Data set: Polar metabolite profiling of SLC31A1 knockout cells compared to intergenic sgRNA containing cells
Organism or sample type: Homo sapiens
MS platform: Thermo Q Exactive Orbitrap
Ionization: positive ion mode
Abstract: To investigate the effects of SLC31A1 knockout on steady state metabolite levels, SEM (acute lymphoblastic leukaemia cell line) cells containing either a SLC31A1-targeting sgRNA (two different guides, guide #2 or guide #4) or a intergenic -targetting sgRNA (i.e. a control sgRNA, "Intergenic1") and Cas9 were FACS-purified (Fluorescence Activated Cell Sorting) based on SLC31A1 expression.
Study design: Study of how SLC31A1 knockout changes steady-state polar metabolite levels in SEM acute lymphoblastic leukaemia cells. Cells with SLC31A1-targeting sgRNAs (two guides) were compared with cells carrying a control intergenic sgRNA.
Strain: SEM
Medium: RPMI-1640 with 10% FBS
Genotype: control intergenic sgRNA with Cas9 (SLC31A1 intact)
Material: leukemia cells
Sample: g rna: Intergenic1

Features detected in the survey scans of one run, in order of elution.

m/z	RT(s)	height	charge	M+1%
199.083	136	2.8e5	-	-
238.129	136	2.8e5	-	-
287.232	136	2.8e5	-	-
230.139	136	2.6e5	-	-
216.123	136	2.5e5	-	-
168.069	136	2.4e5	-	-
368.165	136	2.2e5	-	-
159.113	136	2.1e5	-	-
261.121	136	2.1e5	-	-
197.092	136	1.9e5	-	-
418.215	136	1.9e5	-	-
174.112	136	1.9e5	-	-
128.107	136	1.8e5	-	-
197.128	136	1.8e5	-	-
85.039	136	1.5e5	-	-
151.098	137	6.7e5	-	-
123.066	137	5.8e5	-	-
153.077	137	5.2e5	-	-
195.088	137	4.9e5	-	-
139.098	137	4.2e5	-	-
165.113	137	4.1e5	-	-
163.098	137	4.0e5	-	-
141.066	137	4.0e5	-	-
182.092	137	3.5e5	-	-
123.055	137	2.8e5	-	-
334.183	137	2.7e5	-	-
204.087	137	1.8e5	-	-
123.040	137	1.8e5	-	-
130.123	137	1.5e5	-	-
213.160	137	1.4e5	-	-
754.533	138	1.7e5	-	-
212.149	140	5.1e5	-	-
139.087	140	3.7e5	-	-
223.060	140	1.3e5	-	-
801.617	140	1.2e5	-	-
202.053	140	1.1e5	-	-
150.027	140	1.1e5	-	-
194.085	141	6.3e5	-	-
139.123	141	3.1e5	-	-
117.091	141	1.3e5	-	-
766.571	141	1.1e5	-	-
213.087	142	6.3e5	-	-
133.086	142	5.5e5	-	-
177.112	142	4.2e5	-	-
87.623	142	3.0e5	-	-
87.399	142	2.0e5	-	-
212.084	142	1.6e5	-	-
137.096	142	1.5e5	-	-
172.152	142	1.4e5	-	-
692.556	142	1.2e5	-	-
263.149	142	1.2e5	-	-
180.065	142	1.1e5	-	-
125.000	142	1.1e5	-	-
154.050	143	4.9e5	-	-
155.118	143	2.9e5	-	-
291.086	143	1.3e5	-	-
796.581	143	1.2e5	-	-
336.064	144	2.8e5	-	-
190.098	144	1.8e5	-	-
218.081	144	1.4e5	-	-
121.076	145	6.9e5	-	-
151.073	145	1.8e5	-	-
133.076	145	1.5e5	-	-
220.133	145	1.3e5	-	-
839.630	145	1.3e5	-	-
290.094	145	1.2e5	-	-
870.692	145	1.1e5	-	-
227.175	147	8.3e5	1	14
85.076	147	4.7e5	-	-
214.107	147	3.8e5	-	-
197.081	147	2.3e5	-	-
701.556	147	1.3e5	-	-
171.185	147	1.2e5	-	-
124.076	148	4.4e5	-	-
169.134	148	3.7e5	-	-
199.071	148	1.7e5	-	-
198.053	149	6.6e5	-	-
195.076	149	4.7e5	-	-
177.066	150	1.4e5	-	-
85.076	151	4.5e5	-	-
136.039	151	2.9e5	-	-
126.091	151	2.6e5	-	-
280.175	151	1.4e5	-	-
138.091	152	8.9e5	-	-
256.081	152	7.3e5	-	-
162.055	152	5.9e5	-	-
227.128	152	4.3e5	-	-
199.096	152	2.0e5	-	-
277.199	152	2.0e5	-	-
227.102	152	1.9e5	-	-
104.107	152	1.5e5	-	-
261.037	152	1.2e5	-	-
731.604	152	1.1e5	-	-
239.055	154	4.4e5	-	-
173.136	154	3.9e5	-	-
285.130	154	2.5e5	-	-
245.138	155	6.9e5	-	-
202.144	155	1.8e5	-	-
187.083	155	1.6e5	-	-
127.050	156	2.5e5	-	-
